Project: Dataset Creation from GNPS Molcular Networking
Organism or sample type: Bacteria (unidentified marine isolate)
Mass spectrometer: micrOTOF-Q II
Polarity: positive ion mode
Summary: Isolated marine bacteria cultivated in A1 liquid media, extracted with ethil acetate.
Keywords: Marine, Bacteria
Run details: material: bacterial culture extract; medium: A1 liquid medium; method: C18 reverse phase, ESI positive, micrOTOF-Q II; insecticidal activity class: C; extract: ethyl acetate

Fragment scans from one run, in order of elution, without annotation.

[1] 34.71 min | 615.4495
ProductMz|Relative intensity
110.044|0.25
111.089|0.22
133.083|0.51
249.960|0.32
259.114|0.21
265.160|0.22
270.032|0.21
272.202|0.30
274.175|0.36
278.243|0.22
291.201|0.27
308.294|0.21
327.195|0.28
336.269|0.24
341.341|0.32
345.748|0.29
377.205|0.41
378.218|0.25
386.387|0.31
411.384|0.24
415.055|0.24
415.255|0.66
416.264|0.48
421.245|0.53
441.269|0.28
450.257|0.23
469.383|0.26
471.321|0.34
501.354|0.21
519.447|0.24
552.391|0.27
564.365|0.21
594.475|0.28
595.508|0.32
597.466|0.30
613.413|1.00

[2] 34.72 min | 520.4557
ProductMz|Relative intensity
103.086|0.13
111.086|0.18
120.155|0.10
130.152|0.21
269.010|0.09
270.081|0.38
270.173|0.31
272.034|0.22
282.214|0.14
288.088|0.55
290.138|0.26
295.123|0.15
300.087|0.45
328.364|0.24
329.340|0.29
329.947|0.10
344.086|0.12
375.254|0.19
415.236|0.10
418.438|0.14
419.370|0.87
433.347|0.18
437.278|0.14
441.499|0.09
488.405|0.30
506.375|0.16
517.401|0.54
518.364|1.00

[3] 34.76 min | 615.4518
ProductMz|Relative intensity
95.082|0.34
97.058|0.30
107.081|0.34
117.086|0.24
122.072|0.23
126.034|0.24
280.250|0.27
290.160|0.27
293.217|0.32
294.205|0.36
294.706|0.36
305.154|0.30
307.307|0.22
308.295|0.38
309.185|0.33
331.216|0.24
370.890|0.22
371.163|0.96
372.255|0.24
375.158|0.32
377.202|0.44
384.307|0.29
391.182|0.28
415.245|1.00
421.231|0.31
428.330|0.22
444.305|0.24
479.351|0.25
487.306|0.22
491.420|0.35
497.359|0.28
510.444|0.24
573.291|0.24
612.521|0.41
613.388|0.41

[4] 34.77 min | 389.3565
ProductMz|Relative intensity
117.092|0.69
131.012|0.14
150.851|0.14
178.053|0.07
285.696|0.21
294.960|0.33
305.196|0.56
341.111|0.49
349.137|0.44
368.173|0.16
372.238|0.44
372.753|0.16
375.338|1.00

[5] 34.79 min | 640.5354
ProductMz|Relative intensity
95.044|0.01
107.080|0.01
113.131|0.01
130.174|0.01
131.111|0.02
145.112|0.01
209.236|0.01
213.258|0.01
279.185|0.01
294.204|0.01
301.275|0.29
302.276|0.08
303.273|0.02
312.691|0.01
319.285|0.02
331.212|0.01
359.318|0.06
369.226|0.01
371.244|0.02
378.376|0.01
385.061|0.01
385.355|0.01
397.320|0.01
436.374|0.01
453.353|0.01
479.245|0.01
535.413|0.01
584.923|0.01
598.891|0.01
623.496|0.02
625.258|0.01
635.973|0.01
637.354|0.01
637.486|0.01
638.508|0.03
640.536|1.00

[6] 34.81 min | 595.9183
ProductMz|Relative intensity
95.048|0.41
97.097|0.42
117.090|0.35
133.080|0.90
144.057|0.46
269.247|0.70
270.019|0.38
318.201|0.43
327.204|0.71
331.200|0.55
333.185|0.49
348.219|0.57
353.214|0.51
377.220|1.00
385.363|0.68
389.348|0.39
393.139|0.46
399.236|0.35
461.252|0.42
471.189|0.42
520.330|0.45
564.360|0.42
569.311|0.99
569.586|0.39
570.314|0.62
579.482|0.53
580.511|0.34
581.607|0.42
587.420|0.37
593.366|0.38

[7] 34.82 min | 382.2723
ProductMz|Relative intensity
99.042|0.01
102.985|0.01
113.041|0.02
126.035|0.25
219.167|0.01
256.271|0.01
270.024|0.02
283.221|0.01
303.194|0.02
311.005|0.01
336.272|0.01
354.349|0.01
380.337|0.01
380.445|0.01
382.277|1.00

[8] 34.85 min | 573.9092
ProductMz|Relative intensity
123.113|0.22
252.131|0.37
265.157|0.49
274.131|0.36
274.220|0.36
302.131|0.23
305.167|0.32
341.343|0.47
349.309|0.25
355.268|0.20
358.221|0.20
361.231|0.20
363.212|0.20
371.229|0.24
375.217|0.30
377.221|1.00
397.216|0.33
412.354|0.20
428.801|0.32
441.307|0.26
443.303|0.24
447.228|0.21
455.321|0.24
469.417|0.27
481.278|0.25
482.256|0.25
492.409|0.22
529.344|0.25
569.337|0.27
571.559|0.22

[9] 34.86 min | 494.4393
ProductMz|Relative intensity
87.072|0.02
97.098|0.04
100.995|0.02
101.055|0.04
103.073|0.09
103.126|0.03
105.092|0.02
111.115|0.07
113.127|0.02
114.017|0.02
117.072|0.01
127.144|0.02
130.040|0.44
131.100|0.04
152.040|0.01
207.140|0.01
248.065|0.02
271.263|0.86
271.731|0.02
271.959|0.02
272.268|0.20
287.258|0.06
288.253|0.02
309.221|0.02
329.179|0.02
329.306|1.00
330.309|0.21
331.331|0.03
343.332|0.02
347.320|0.02
387.358|0.08
423.176|0.01
464.749|0.03
477.405|0.07
492.427|0.02
494.435|0.26

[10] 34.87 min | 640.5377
ProductMz|Relative intensity
111.116|0.02
125.120|0.01
130.152|0.01
213.215|0.01
266.200|0.01
301.273|0.23
302.277|0.05
303.272|0.01
308.956|0.01
311.299|0.02
319.277|0.03
320.290|0.01
327.174|0.01
350.255|0.01
353.421|0.01
359.318|0.09
360.309|0.03
371.212|0.01
376.144|0.01
388.198|0.01
417.358|0.01
418.358|0.02
420.294|0.01
425.279|0.01
427.299|0.01
435.372|0.01
436.383|0.01
441.306|0.01
459.270|0.01
504.325|0.01
623.509|0.02
624.502|0.01
637.560|0.01
638.427|0.01
638.598|0.02
640.537|1.00

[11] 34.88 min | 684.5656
ProductMz|Relative intensity
103.090|0.01
115.083|0.01
273.166|0.01
277.725|0.01
280.187|0.01
285.274|0.09
286.280|0.03
287.268|0.01
307.209|0.01
321.750|0.01
323.224|0.02
329.300|0.04
330.307|0.02
331.227|0.01
357.361|0.01
360.324|0.01
371.240|0.01
373.333|0.01
385.359|0.01
397.756|0.01
411.381|0.01
465.326|0.01
479.391|0.03
480.383|0.01
503.299|0.02
516.833|0.01
558.567|0.01
562.555|0.01
667.532|0.01
679.459|0.01
680.916|0.01
681.456|0.01
681.564|0.02
682.509|0.01
683.033|0.01
684.561|1.00

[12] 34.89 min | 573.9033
ProductMz|Relative intensity
254.144|0.52
260.161|0.56
272.120|0.65
273.154|0.77
283.206|0.90
305.168|0.74
321.324|0.53
322.333|0.90
328.286|0.55
333.233|0.71
347.223|0.47
353.216|0.76
361.280|0.55
375.184|0.68
378.207|0.48
387.231|0.53
401.238|0.66
419.232|0.60
427.287|0.56
429.261|0.92
457.325|0.98
463.260|0.55
478.765|0.68
479.220|0.92
525.306|0.68
537.450|0.63
554.393|0.74
569.321|0.77
571.413|1.00

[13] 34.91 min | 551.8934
ProductMz|Relative intensity
101.062|0.05
133.084|0.04
271.267|0.04
283.177|0.08
284.172|0.03
298.344|1.00
299.347|0.24
300.349|0.04
336.255|0.04
341.344|0.05
342.344|0.04
343.312|0.05
385.386|0.04
391.188|0.04
399.274|0.05
419.207|0.04
525.289|0.05
529.416|0.03
547.770|0.04
549.323|0.06
549.474|0.09
549.716|0.05
549.858|0.06
550.073|0.05
550.326|0.08

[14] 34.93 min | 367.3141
ProductMz|Relative intensity
69.065|0.01
103.049|0.03
105.070|0.10
122.018|0.02
129.988|0.04
268.284|0.02
280.210|0.03
290.227|0.03
328.918|0.01
338.344|0.03
365.166|0.05
365.452|0.02
367.317|1.00

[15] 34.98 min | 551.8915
ProductMz|Relative intensity
103.080|0.04
270.032|0.04
283.205|0.08
296.326|0.17
297.277|0.04
298.345|1.00
299.344|0.22
313.299|0.04
326.365|0.05
333.244|0.04
342.334|0.05
343.318|0.06
349.194|0.04
360.182|0.04
371.251|0.04
377.211|0.05
397.333|0.04
421.013|0.04
421.233|0.04
452.340|0.04
469.394|0.04
471.319|0.03
474.356|0.04
489.290|0.04
547.354|0.04
548.866|0.04
549.335|0.04
550.232|0.05

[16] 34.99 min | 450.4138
ProductMz|Relative intensity
101.056|0.06
121.093|0.03
127.149|0.05
131.108|0.11
143.901|0.05
239.148|0.04
269.261|0.07
269.989|0.02
283.824|0.02
285.278|0.51
285.996|0.03
286.275|0.16
291.151|0.04
303.287|0.13
306.214|0.03
320.912|0.02
343.318|1.00
343.717|0.02
343.813|0.02
344.317|0.24
348.204|0.02
349.759|0.03
355.930|0.03
371.162|0.16
389.146|0.04
394.340|0.03
415.242|0.04
422.915|0.05
423.146|0.02
433.376|0.13
433.496|0.06
434.385|0.08
435.386|0.05
448.282|0.06

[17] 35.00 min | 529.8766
ProductMz|Relative intensity
102.128|0.60
103.135|0.32
107.092|0.18
130.155|0.25
131.071|0.30
133.081|0.27
139.112|0.23
273.180|0.24
282.074|0.22
283.168|0.19
306.236|0.19
307.168|0.25
308.723|0.25
309.184|0.32
326.165|0.21
349.181|0.20
353.799|0.17
359.223|0.35
371.222|0.22
375.194|0.20
383.266|0.23
385.271|0.25
388.212|0.19
397.137|0.22
402.277|0.17
415.261|0.22
437.283|0.25
471.354|0.23
482.285|0.31
491.334|0.22
507.296|0.20
510.346|0.23
511.340|0.16
525.273|0.40
527.394|1.00

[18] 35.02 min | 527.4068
ProductMz|Relative intensity
113.038|0.35
130.159|0.35
133.077|0.26
271.184|0.26
272.145|0.19
273.178|0.22
284.289|0.25
296.332|0.23
315.187|0.24
325.273|0.18
327.196|1.00
328.193|0.31
331.135|0.26
347.934|0.24
351.195|0.28
357.271|0.25
360.318|0.26
366.142|0.17
377.164|0.18
384.169|0.22
387.126|0.26
393.210|0.19
395.218|0.29
448.308|0.21
480.385|0.24
481.236|0.26
495.372|0.17
510.390|0.21
510.493|0.27
513.410|0.26
518.341|0.18
524.593|0.49
525.277|0.98

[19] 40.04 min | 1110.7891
ProductMz|Relative intensity
158.966|0.09
294.938|0.03
430.913|1.00
431.919|0.06
432.912|0.02
471.922|0.01
566.889|0.34
567.901|0.03
568.871|0.01
584.957|0.01
702.867|0.30
703.862|0.04
704.860|0.01
838.837|0.58
839.854|0.05
840.833|0.03
974.800|0.06

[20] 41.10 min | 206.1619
ProductMz|Relative intensity
102.088|0.02
103.052|0.22
104.056|0.02
105.069|1.00
106.072|0.11
122.095|0.10

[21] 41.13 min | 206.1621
ProductMz|Relative intensity
102.088|0.02
103.052|0.21
104.056|0.03
105.069|1.00
106.072|0.11
122.095|0.12
123.097|0.01

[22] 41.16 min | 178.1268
ProductMz|Relative intensity
103.052|0.14
104.056|0.02
105.068|1.00
106.071|0.13
122.096|0.02

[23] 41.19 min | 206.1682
ProductMz|Relative intensity
102.087|0.02
103.052|0.21
104.057|0.02
105.069|1.00
106.072|0.11
122.095|0.11
123.098|0.01

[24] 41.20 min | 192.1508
ProductMz|Relative intensity
103.052|0.19
104.057|0.02
105.069|1.00
106.072|0.11
122.095|0.06

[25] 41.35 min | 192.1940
ProductMz|Relative intensity
103.052|0.18
104.056|0.02
105.069|1.00
106.072|0.10
122.095|0.06

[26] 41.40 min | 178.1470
ProductMz|Relative intensity
103.052|0.15
104.057|0.02
105.068|1.00
106.073|0.12
122.093|0.02

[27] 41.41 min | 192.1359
ProductMz|Relative intensity
103.052|0.18
104.056|0.02
105.069|1.00
106.072|0.11
122.095|0.07

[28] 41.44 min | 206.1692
ProductMz|Relative intensity
102.086|0.02
103.052|0.22
104.056|0.02
105.069|1.00
106.072|0.11
122.095|0.11
123.097|0.01

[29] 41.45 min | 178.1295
ProductMz|Relative intensity
103.052|0.15
104.057|0.02
105.068|1.00
106.072|0.13
122.096|0.02

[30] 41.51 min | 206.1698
ProductMz|Relative intensity
102.088|0.02
103.052|0.20
104.056|0.02
105.069|1.00
106.072|0.11
122.095|0.11
123.097|0.01

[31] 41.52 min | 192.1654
ProductMz|Relative intensity
103.052|0.18
104.056|0.02
105.069|1.00
106.072|0.11
122.095|0.07

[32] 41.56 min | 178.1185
ProductMz|Relative intensity
103.052|0.16
104.055|0.02
105.069|1.00
106.071|0.13
122.095|0.03

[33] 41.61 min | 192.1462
ProductMz|Relative intensity
103.053|0.16
104.056|0.02
105.069|1.00
106.072|0.11
122.095|0.07

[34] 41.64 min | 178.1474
ProductMz|Relative intensity
102.043|0.01
103.053|0.16
104.056|0.01
105.069|1.00
106.072|0.13
122.094|0.04

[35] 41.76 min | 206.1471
ProductMz|Relative intensity
102.089|0.01
103.052|0.21
104.057|0.03
105.069|1.00
106.072|0.10
122.095|0.11

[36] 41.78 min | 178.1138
ProductMz|Relative intensity
103.051|0.14
104.059|0.01
105.068|1.00
106.072|0.11
122.094|0.03

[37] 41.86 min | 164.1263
ProductMz|Relative intensity
103.052|0.14
104.057|0.02
105.069|1.00
106.072|0.13
122.094|0.01

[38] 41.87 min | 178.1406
ProductMz|Relative intensity
103.052|0.16
104.055|0.02
105.069|1.00
106.072|0.13
122.095|0.03

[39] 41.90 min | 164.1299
ProductMz|Relative intensity
103.052|0.12
104.054|0.02
105.069|1.00
106.072|0.14
122.095|0.02

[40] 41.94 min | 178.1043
ProductMz|Relative intensity
103.052|0.16
104.059|0.02
105.069|1.00
106.072|0.11
122.093|0.03
